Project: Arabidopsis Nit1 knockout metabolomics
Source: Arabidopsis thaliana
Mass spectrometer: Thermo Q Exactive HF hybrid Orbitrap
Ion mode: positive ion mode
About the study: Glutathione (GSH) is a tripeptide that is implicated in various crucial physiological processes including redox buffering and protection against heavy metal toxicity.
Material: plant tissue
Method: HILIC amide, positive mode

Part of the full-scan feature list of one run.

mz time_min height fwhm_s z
156.150 8.47 7.7e6 3 -
184.073 8.47 5.3e6 4 -
263.252 8.47 3.2e6 5 -
259.253 8.47 2.3e6 2 -
147.568 8.47 1.3e6 7 -
393.127 8.49 8.1e6 3 1
125.000 8.49 5.1e6 5 -
293.146 8.49 4.4e6 5 -
253.119 8.49 3.1e6 4 -
98.984 8.49 2.8e6 4 -
144.921 8.49 2.3e6 6 -
149.280 8.49 2.0e6 4 -
135.081 8.50 6.2e6 6 -
64.777 8.50 2.2e6 5 -
64.778 8.50 1.5e6 4 -
171.077 8.50 4.0e6 3 -
129.066 8.50 2.4e6 6 -
151.102 8.51 2.0e6 3 -
192.050 8.51 2.0e6 2 -
147.085 8.52 3.9e6 7 -
177.040 8.52 2.1e6 2 -
485.162 8.52 1.9e6 2 -
233.077 8.52 1.8e6 2 -
356.119 8.53 3.3e6 3 -
130.044 8.53 3.0e6 5 -
253.116 8.53 1.6e6 4 -
345.095 8.54 9.2e5 4 -
259.255 8.54 1.5e6 2 -
146.587 8.54 1.4e6 4 -
61.040 8.55 7.5e6 3 -
117.030 8.55 2.3e6 3 -
230.187 8.55 1.7e6 3 -
256.976 8.55 1.5e6 4 -
149.281 8.55 1.2e6 4 -
444.135 8.55 1.1e6 2 -
344.091 8.56 6.5e6 4 -
258.123 8.56 5.5e6 3 -
199.044 8.56 3.4e6 5 -
323.131 8.56 2.7e6 3 -
261.108 8.56 2.0e6 3 -
258.218 8.56 1.6e6 3 -
83.060 8.56 1.5e6 3 -
448.167 8.56 1.4e6 3 -
243.098 8.56 1.3e6 3 -
107.047 8.56 1.3e6 3 -
280.139 8.56 1.2e6 4 -
153.111 8.56 9.5e5 6 -
244.130 8.57 4.9e6 3 1
130.056 8.57 2.8e6 5 -
346.125 8.57 2.0e6 3 -
215.018 8.57 1.9e6 5 -
90.055 8.57 1.8e6 10 -
278.117 8.57 1.4e6 4 -
375.099 8.57 1.3e6 3 -
189.087 8.57 1.2e6 2 -
207.098 8.57 1.2e6 3 -
256.082 8.57 1.1e6 5 -
221.113 8.57 1.3e6 4 -
457.112 8.58 2.7e6 4 -
328.126 8.58 2.3e6 3 -
294.166 8.58 1.8e6 5 -
120.066 8.58 1.6e6 11 -
249.108 8.58 1.4e6 3 -
265.103 8.59 3.8e6 5 -
256.130 8.59 2.6e6 7 -
152.092 8.59 1.0e6 3 -
199.093 8.59 9.1e5 7 -
231.146 8.59 4.7e6 3 1
286.213 8.59 1.8e6 2 -
142.098 8.60 1.7e6 6 -
439.132 8.60 1.1e6 2 -
230.114 8.61 2.2e6 3 -
242.187 8.61 1.6e6 3 -
309.116 8.61 1.5e6 3 -
305.135 8.62 6.5e6 5 1
134.058 8.62 6.2e6 2 -
365.106 8.62 1.9e6 7 -
293.135 8.62 1.5e6 4 -
157.061 8.62 1.4e6 3 -
381.080 8.62 1.2e6 4 -
260.070 8.62 1.2e6 3 -
235.093 8.62 1.1e6 4 -
274.094 8.62 9.1e5 3 -
155.043 8.62 5.6e6 4 -
74.024 8.62 4.8e6 2 -
98.024 8.62 2.2e6 3 -
132.640 8.62 1.4e6 2 -
131.205 8.62 1.1e6 3 -
134.955 8.62 1.1e6 3 -
233.113 8.62 9.4e5 4 -
265.115 8.63 6.9e6 3 -
171.017 8.63 3.6e6 3 -
133.484 8.63 1.4e6 3 -
129.055 8.63 1.2e6 3 -
70.029 8.64 3.5e6 3 -
360.140 8.64 1.2e6 2 -
499.136 8.65 5.8e6 2 1
250.075 8.65 2.9e6 5 -
475.178 8.65 2.5e6 4 -
175.119 8.65 2.4e6 4 -
